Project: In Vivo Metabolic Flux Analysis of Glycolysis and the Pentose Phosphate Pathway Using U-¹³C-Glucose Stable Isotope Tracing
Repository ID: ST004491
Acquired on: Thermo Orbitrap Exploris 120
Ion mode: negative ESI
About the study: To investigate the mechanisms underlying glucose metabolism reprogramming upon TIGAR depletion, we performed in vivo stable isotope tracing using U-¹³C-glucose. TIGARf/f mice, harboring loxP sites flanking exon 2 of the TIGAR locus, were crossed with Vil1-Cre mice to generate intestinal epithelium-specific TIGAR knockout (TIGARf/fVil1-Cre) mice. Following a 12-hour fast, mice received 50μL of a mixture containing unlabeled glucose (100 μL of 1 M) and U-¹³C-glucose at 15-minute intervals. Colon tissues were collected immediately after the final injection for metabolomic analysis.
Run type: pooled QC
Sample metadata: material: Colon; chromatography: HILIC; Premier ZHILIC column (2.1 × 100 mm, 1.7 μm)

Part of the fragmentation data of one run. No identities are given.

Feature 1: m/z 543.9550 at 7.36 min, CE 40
mass	INTENSITY
78.9592	0.235
158.9252	0.137
201.0713	0.397
202.0788	1.000
203.0872	0.885
260.8628	0.070
278.8723	0.220
294.9402	0.042
331.9482	0.041
445.9832	0.223
525.9446	0.121
543.9567	0.229

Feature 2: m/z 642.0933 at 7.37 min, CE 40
mass	INTENSITY
201.0714	0.405
202.0558	0.057
202.0788	1.000
203.0870	0.824

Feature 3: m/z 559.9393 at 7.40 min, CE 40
mass	INTENSITY
78.9590	0.058
150.0433	0.051
158.9260	0.077
201.0713	0.466
202.0788	1.000
203.0869	0.943

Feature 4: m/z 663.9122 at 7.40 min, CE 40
mass	INTENSITY
201.0714	0.464
202.0788	0.938
203.0871	1.000
603.8855	0.041

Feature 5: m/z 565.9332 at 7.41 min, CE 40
mass	INTENSITY
78.9593	0.125
201.0711	0.415
202.0788	1.000
203.0868	0.991
445.9831	0.074
547.9256	0.046
565.9308	0.126

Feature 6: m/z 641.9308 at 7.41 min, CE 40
mass	INTENSITY
201.0716	0.633
202.0788	1.000
203.0874	0.999
219.0799	0.043

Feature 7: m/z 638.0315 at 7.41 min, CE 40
mass	INTENSITY
78.9593	0.097
201.0714	0.472
202.0788	1.000
203.0872	0.835

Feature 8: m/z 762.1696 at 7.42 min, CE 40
mass	INTENSITY
201.0712	0.430
202.0788	1.000
203.0870	0.960

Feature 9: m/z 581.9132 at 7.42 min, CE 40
mass	INTENSITY
78.9589	0.083
201.0715	0.525
202.0788	1.000
203.0868	0.989
581.9146	0.069

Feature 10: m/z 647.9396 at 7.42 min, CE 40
mass	INTENSITY
201.0717	0.432
202.0788	1.000
203.0871	0.939
587.9138	0.066

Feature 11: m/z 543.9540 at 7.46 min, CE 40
mass	INTENSITY
78.9593	0.091
158.9258	0.064
201.0712	0.438
202.0788	1.000
203.0869	0.988
278.8721	0.085
445.9824	0.079
525.9476	0.043
543.9540	0.101

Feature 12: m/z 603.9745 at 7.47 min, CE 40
mass	INTENSITY
201.0714	0.380
202.0788	0.996
203.0870	1.000

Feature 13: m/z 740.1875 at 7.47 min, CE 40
mass	INTENSITY
128.0353	0.042
201.0712	0.427
202.0788	1.000
203.0874	0.930

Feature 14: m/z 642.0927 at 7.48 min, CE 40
mass	INTENSITY
201.0716	0.458
202.0788	1.000
202.1033	0.040
203.0873	0.972

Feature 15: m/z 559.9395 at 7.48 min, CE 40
mass	INTENSITY
78.9590	0.048
201.0715	0.446
202.0788	1.000
203.0872	1.000

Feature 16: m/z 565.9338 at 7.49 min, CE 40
mass	INTENSITY
78.9591	0.047
201.0716	0.488
202.0788	1.000
203.0870	0.986
565.9369	0.060

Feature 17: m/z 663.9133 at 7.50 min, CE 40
mass	INTENSITY
201.0716	0.429
202.0537	0.068
202.0788	1.000
203.0870	0.974
624.2376	0.045

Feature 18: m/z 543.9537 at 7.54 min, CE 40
mass	INTENSITY
78.9592	0.041
201.0716	0.378
202.0788	0.964
203.0871	1.000
445.9858	0.061
543.9604	0.050

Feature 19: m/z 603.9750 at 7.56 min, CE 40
mass	INTENSITY
201.0715	0.413
202.0788	1.000
203.0869	0.965

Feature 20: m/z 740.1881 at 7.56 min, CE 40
mass	INTENSITY
201.0713	0.394
202.0788	0.979
203.0872	1.000

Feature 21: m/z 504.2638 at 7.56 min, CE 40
mass	INTENSITY
201.0715	0.443
202.0788	0.971
203.0872	1.000

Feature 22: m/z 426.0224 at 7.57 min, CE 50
mass	INTENSITY
78.9593	0.124
201.0720	0.458
202.0788	1.000
203.0873	0.979

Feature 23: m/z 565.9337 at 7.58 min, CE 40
mass	INTENSITY
201.0715	0.523
202.0788	0.932
203.0870	1.000

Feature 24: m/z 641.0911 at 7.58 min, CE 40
mass	INTENSITY
201.0719	0.448
202.0788	1.000
203.0867	0.883

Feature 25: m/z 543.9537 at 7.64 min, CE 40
mass	INTENSITY
78.9592	0.041
201.0716	0.452
202.0788	0.985
203.0871	1.000

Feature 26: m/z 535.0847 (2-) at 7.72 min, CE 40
mass	INTENSITY
78.9592	0.049
201.0717	0.423
202.0788	1.000
203.0869	0.926

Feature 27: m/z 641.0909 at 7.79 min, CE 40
mass	INTENSITY
201.0720	0.306
202.0788	1.000
202.1032	0.044
203.0869	0.846

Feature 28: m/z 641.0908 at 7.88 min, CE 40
mass	INTENSITY
201.0715	0.368
202.0788	1.000
203.0869	0.983

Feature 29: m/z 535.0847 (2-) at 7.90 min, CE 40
mass	INTENSITY
201.0713	0.390
202.0788	1.000
203.0870	0.925

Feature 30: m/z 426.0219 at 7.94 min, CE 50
mass	INTENSITY
78.9593	0.087
201.0716	0.427
202.0788	1.000
202.1030	0.047
203.0868	0.963

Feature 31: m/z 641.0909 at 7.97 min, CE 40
mass	INTENSITY
201.0717	0.344
202.0788	0.979
203.0868	1.000

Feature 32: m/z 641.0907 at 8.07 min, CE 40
mass	INTENSITY
201.0718	0.351
202.0788	1.000
203.0871	0.962

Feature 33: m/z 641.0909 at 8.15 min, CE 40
mass	INTENSITY
201.0712	0.396
202.0788	0.961
203.0871	1.000

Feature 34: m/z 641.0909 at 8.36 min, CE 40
mass	INTENSITY
201.0715	0.417
202.0788	1.000
202.1030	0.041
203.0870	0.984

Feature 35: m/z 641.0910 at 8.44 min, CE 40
mass	INTENSITY
201.0718	0.334
202.0788	1.000
203.0871	0.974

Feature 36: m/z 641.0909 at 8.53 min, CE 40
mass	INTENSITY
201.0718	0.264
202.0788	0.967
203.0871	1.000

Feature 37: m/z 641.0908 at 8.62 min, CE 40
mass	INTENSITY
201.0718	0.292
202.0788	1.000
203.0870	0.996

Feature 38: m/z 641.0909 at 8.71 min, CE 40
mass	INTENSITY
201.0720	0.321
202.0788	0.949
203.0867	1.000

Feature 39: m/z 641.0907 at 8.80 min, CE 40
mass	INTENSITY
201.0713	0.313
202.0788	1.000
203.0870	0.914

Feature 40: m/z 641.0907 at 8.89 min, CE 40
mass	INTENSITY
201.0715	0.329
202.0788	1.000
203.0870	0.959

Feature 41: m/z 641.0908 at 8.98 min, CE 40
mass	INTENSITY
201.0717	0.316
202.0788	0.990
203.0870	1.000

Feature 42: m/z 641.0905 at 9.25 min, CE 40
mass	INTENSITY
201.0716	0.331
202.0788	1.000
203.0869	0.970

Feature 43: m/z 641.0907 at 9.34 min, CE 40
mass	INTENSITY
201.0714	0.354
202.0788	1.000
203.0872	0.940

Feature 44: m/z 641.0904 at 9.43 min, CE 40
mass	INTENSITY
201.0712	0.261
202.0788	0.973
203.0868	1.000
